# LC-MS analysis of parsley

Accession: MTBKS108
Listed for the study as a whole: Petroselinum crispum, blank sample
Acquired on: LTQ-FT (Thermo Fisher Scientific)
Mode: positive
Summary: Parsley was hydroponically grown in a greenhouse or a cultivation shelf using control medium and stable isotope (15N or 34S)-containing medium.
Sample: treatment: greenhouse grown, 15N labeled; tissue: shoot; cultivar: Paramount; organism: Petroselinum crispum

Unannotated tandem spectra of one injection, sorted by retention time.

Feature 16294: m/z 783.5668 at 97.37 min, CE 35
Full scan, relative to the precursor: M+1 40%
281.125 0.40,
368.094 0.27,
523.284 0.24,
544.817 0.27,
585.499 0.25,
586.178 1.00,
587.087 0.84,
588.111 0.66,
601.356 0.31,
623.572 0.58,
655.501 0.45,
749.094 0.43,
751.088 0.24,
767.353 0.51

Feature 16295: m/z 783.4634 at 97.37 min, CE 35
234.992 0.23,
264.945 0.09,
278.981 0.14,
309.004 0.11,
323.076 0.11,
366.989 0.12,
503.356 0.13,
542.568 0.07,
543.354 0.07,
584.442 0.08,
585.135 1.00,
586.096 0.22,
746.243 0.05,
746.980 0.06

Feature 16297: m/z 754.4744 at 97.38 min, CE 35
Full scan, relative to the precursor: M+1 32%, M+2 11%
327.240 0.23,
329.255 0.16,
371.049 0.23,
499.241 0.17,
505.003 0.20,
522.541 0.22,
529.098 0.18,
557.566 0.22,
558.521 1.00,
576.554 0.18,
593.519 0.16,
702.587 0.22,
711.165 0.20,
737.102 0.52

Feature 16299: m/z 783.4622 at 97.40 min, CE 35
234.987 0.17,
265.056 0.04,
278.992 0.17,
280.146 0.04,
309.023 0.07,
322.876 0.16,
366.939 0.09,
410.831 0.06,
503.471 0.08,
521.422 0.04,
542.915 0.07,
585.081 1.00,
586.279 0.16,
746.811 0.08

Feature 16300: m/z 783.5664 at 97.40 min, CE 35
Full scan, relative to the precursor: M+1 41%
264.857 0.31,
279.089 0.38,
353.315 0.41,
367.325 0.28,
504.358 0.33,
585.547 0.84,
586.282 0.94,
587.276 0.63,
588.288 0.51,
613.209 0.28,
623.152 0.37,
643.489 0.35,
749.065 0.41,
767.388 1.00

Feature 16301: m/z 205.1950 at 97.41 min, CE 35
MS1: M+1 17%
80.994 0.11,
95.005 0.27,
96.992 0.03,
107.041 0.07,
109.011 0.37,
111.111 0.02,
121.006 0.52,
123.064 0.17,
135.131 0.45,
149.041 1.00,
163.098 0.13,
177.163 0.03

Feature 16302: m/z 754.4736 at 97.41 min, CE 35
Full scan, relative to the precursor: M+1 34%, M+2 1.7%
309.269 0.26,
315.347 0.30,
375.145 0.34,
493.265 0.29,
540.383 0.23,
543.493 0.41,
558.467 0.83,
575.778 0.58,
576.530 0.31,
667.126 0.24,
677.336 0.33,
695.428 0.41,
719.556 0.37,
737.451 1.00

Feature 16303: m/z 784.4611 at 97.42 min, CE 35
235.004 0.20,
279.013 0.10,
280.030 0.14,
323.983 0.11,
367.056 0.12,
503.444 0.33,
521.355 0.26,
543.034 0.11,
585.201 0.70,
586.164 1.00,
587.161 0.42,
747.543 0.10,
748.650 0.16,
765.634 0.12

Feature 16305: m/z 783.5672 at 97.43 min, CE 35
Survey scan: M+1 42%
234.951 0.20,
278.997 0.29,
280.999 0.13,
322.976 0.21,
351.841 0.22,
367.174 0.16,
410.950 0.18,
503.361 0.25,
521.370 0.21,
522.312 0.15,
545.036 0.14,
585.104 0.89,
586.188 0.81,
587.152 1.00

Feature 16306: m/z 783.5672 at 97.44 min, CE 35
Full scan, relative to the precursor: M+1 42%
235.112 0.41,
279.012 0.21,
333.396 0.16,
367.934 0.28,
369.166 0.24,
379.447 0.19,
412.203 0.17,
585.554 0.21,
586.178 1.00,
587.289 0.43,
588.162 0.58,
725.519 0.22,
767.046 0.18,
767.861 0.21

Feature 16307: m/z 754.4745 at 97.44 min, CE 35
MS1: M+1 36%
289.071 0.34,
336.082 0.26,
447.528 0.52,
484.515 0.19,
490.485 0.58,
557.358 0.54,
558.464 1.00,
565.354 0.40,
576.147 0.34,
623.636 0.20,
681.559 0.39,
695.525 0.52,
720.259 0.47,
737.142 0.60

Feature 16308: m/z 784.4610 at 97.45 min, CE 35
235.049 0.18,
236.159 0.10,
278.962 0.15,
280.071 0.15,
323.029 0.09,
367.094 0.10,
367.970 0.10,
503.447 0.23,
521.444 0.12,
542.927 0.18,
585.033 0.64,
586.042 1.00,
587.194 0.19,
747.473 0.13

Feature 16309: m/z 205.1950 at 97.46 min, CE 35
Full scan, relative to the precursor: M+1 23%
81.038 0.08,
93.026 0.03,
95.026 0.28,
96.945 0.02,
107.057 0.09,
108.984 0.32,
121.059 0.42,
123.038 0.14,
135.078 0.42,
149.028 1.00,
163.157 0.15,
177.131 0.02

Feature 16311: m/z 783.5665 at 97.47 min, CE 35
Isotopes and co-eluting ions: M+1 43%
234.901 0.26,
235.780 0.13,
279.176 0.18,
310.123 0.11,
322.672 0.18,
412.222 0.10,
503.275 0.18,
522.357 0.18,
543.161 0.15,
545.068 0.11,
585.088 0.82,
586.258 0.83,
587.264 1.00,
766.669 0.10

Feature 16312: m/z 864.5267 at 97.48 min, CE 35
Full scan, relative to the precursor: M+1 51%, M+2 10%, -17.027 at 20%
465.088 0.15,
510.240 0.21,
542.277 0.31,
551.371 0.15,
608.236 0.16,
651.251 0.15,
665.230 0.33,
683.192 1.00,
743.262 0.77,
803.401 0.19,
815.822 0.25,
832.431 0.23,
846.570 0.58,
847.338 0.83

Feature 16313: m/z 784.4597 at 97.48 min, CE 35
235.042 0.19,
236.107 0.08,
278.917 0.21,
280.050 0.07,
323.079 0.17,
367.220 0.10,
503.458 0.20,
542.950 0.11,
544.050 0.09,
585.065 0.52,
586.113 1.00,
587.189 0.16,
747.174 0.07,
748.125 0.08

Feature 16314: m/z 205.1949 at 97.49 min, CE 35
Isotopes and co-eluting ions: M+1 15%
81.039 0.08,
94.968 0.24,
107.079 0.09,
108.947 0.31,
111.054 0.03,
121.063 0.41,
123.003 0.17,
135.051 0.38,
149.017 1.00,
163.007 0.15,
177.138 0.02

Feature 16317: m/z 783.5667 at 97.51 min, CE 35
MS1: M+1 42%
234.973 0.17,
267.057 0.13,
278.986 0.23,
281.097 0.12,
322.928 0.22,
366.855 0.33,
503.369 0.14,
504.331 0.17,
542.966 0.13,
585.111 0.74,
586.325 1.00,
587.126 0.96,
748.161 0.20,
767.339 0.12

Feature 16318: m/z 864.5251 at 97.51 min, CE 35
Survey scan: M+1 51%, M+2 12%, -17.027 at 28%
309.153 0.05,
501.359 0.06,
519.455 0.05,
665.174 0.22,
683.051 0.44,
717.670 0.05,
743.348 0.24,
748.354 0.05,
804.908 0.08,
818.118 0.05,
829.274 0.07,
832.530 0.07,
846.167 0.07,
847.195 1.00

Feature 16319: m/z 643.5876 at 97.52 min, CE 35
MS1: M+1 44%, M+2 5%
295.106 0.09,
336.341 0.08,
367.042 0.07,
394.807 0.08,
477.392 0.16,
499.027 0.08,
525.485 0.08,
583.307 0.28,
585.482 0.09,
611.380 0.15,
615.195 0.10,
625.286 1.00,
626.336 0.25,
628.187 0.07

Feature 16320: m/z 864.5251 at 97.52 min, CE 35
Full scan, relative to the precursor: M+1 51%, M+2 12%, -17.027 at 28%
483.177 0.13,
503.239 0.12,
537.393 0.18,
565.171 0.13,
576.858 0.10,
681.586 0.12,
683.679 0.11,
684.444 0.24,
719.554 0.10,
773.441 0.16,
805.447 0.16,
821.649 0.10,
830.386 0.17,
848.038 1.00

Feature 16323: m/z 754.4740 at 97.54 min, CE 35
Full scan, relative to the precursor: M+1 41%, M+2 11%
297.054 0.19,
335.233 0.22,
375.216 0.14,
429.500 0.10,
489.489 0.15,
538.960 0.19,
539.577 0.21,
557.208 1.00,
574.933 0.27,
592.393 0.12,
701.413 0.20,
718.251 0.12,
719.282 0.22,
736.437 0.12

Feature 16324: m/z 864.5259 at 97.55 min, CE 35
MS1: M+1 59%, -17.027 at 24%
413.284 0.04,
415.004 0.05,
501.501 0.09,
519.408 0.05,
647.430 0.04,
664.925 0.07,
683.129 0.30,
693.459 0.05,
742.845 0.14,
743.483 0.05,
774.478 0.04,
811.241 0.06,
818.611 0.05,
846.992 1.00

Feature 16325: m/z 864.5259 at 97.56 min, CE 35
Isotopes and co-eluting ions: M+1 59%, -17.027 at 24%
307.226 0.15,
404.972 0.09,
519.503 0.09,
545.065 0.10,
607.396 0.13,
665.935 0.35,
682.915 0.15,
683.998 0.49,
733.314 0.17,
744.364 0.29,
764.873 0.10,
805.306 0.25,
847.261 0.62,
848.020 1.00

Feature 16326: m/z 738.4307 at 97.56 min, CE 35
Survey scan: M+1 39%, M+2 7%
221.088 0.04,
235.034 0.20,
263.023 0.03,
264.897 0.05,
277.120 0.03,
278.959 0.17,
309.074 0.10,
322.995 0.09,
367.000 0.09,
455.140 0.04,
498.993 0.09,
541.075 1.00,
702.630 0.03,
703.237 0.03

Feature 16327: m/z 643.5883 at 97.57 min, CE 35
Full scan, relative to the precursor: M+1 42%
300.950 0.07,
325.312 0.07,
335.399 0.16,
386.982 0.16,
477.949 0.07,
500.455 0.07,
513.291 0.07,
581.513 0.08,
583.299 0.37,
584.426 0.09,
601.269 0.12,
610.649 0.06,
625.258 1.00,
626.069 0.09

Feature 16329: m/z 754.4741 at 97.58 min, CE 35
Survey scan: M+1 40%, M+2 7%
297.331 0.06,
335.417 0.13,
458.003 0.12,
489.224 0.17,
539.422 0.21,
557.499 1.00,
575.260 0.08,
591.562 0.15,
592.373 0.34,
701.390 0.07,
718.255 0.07,
719.228 0.08,
736.168 0.17,
737.075 0.12

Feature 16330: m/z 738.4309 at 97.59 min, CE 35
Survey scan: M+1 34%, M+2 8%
221.139 0.07,
234.984 0.20,
265.107 0.05,
278.937 0.20,
309.126 0.09,
323.003 0.11,
367.055 0.12,
410.955 0.05,
499.100 0.15,
540.540 0.12,
541.165 1.00,
702.125 0.05,
702.826 0.09,
720.270 0.03

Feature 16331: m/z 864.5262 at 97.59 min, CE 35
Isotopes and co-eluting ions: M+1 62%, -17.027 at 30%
330.157 0.14,
445.200 0.08,
475.254 0.07,
519.454 0.10,
563.279 0.06,
653.450 0.06,
677.617 0.07,
683.579 0.29,
684.330 0.26,
744.336 0.26,
812.599 0.07,
821.287 0.12,
846.831 0.15,
848.154 1.00

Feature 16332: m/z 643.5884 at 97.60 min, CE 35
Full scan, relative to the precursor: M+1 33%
252.786 0.16,
403.444 0.14,
474.028 0.19,
480.974 0.26,
483.336 0.14,
544.979 0.15,
580.143 0.18,
583.186 0.45,
584.244 0.16,
589.955 0.27,
599.396 0.27,
607.343 0.17,
625.306 1.00,
626.172 0.19
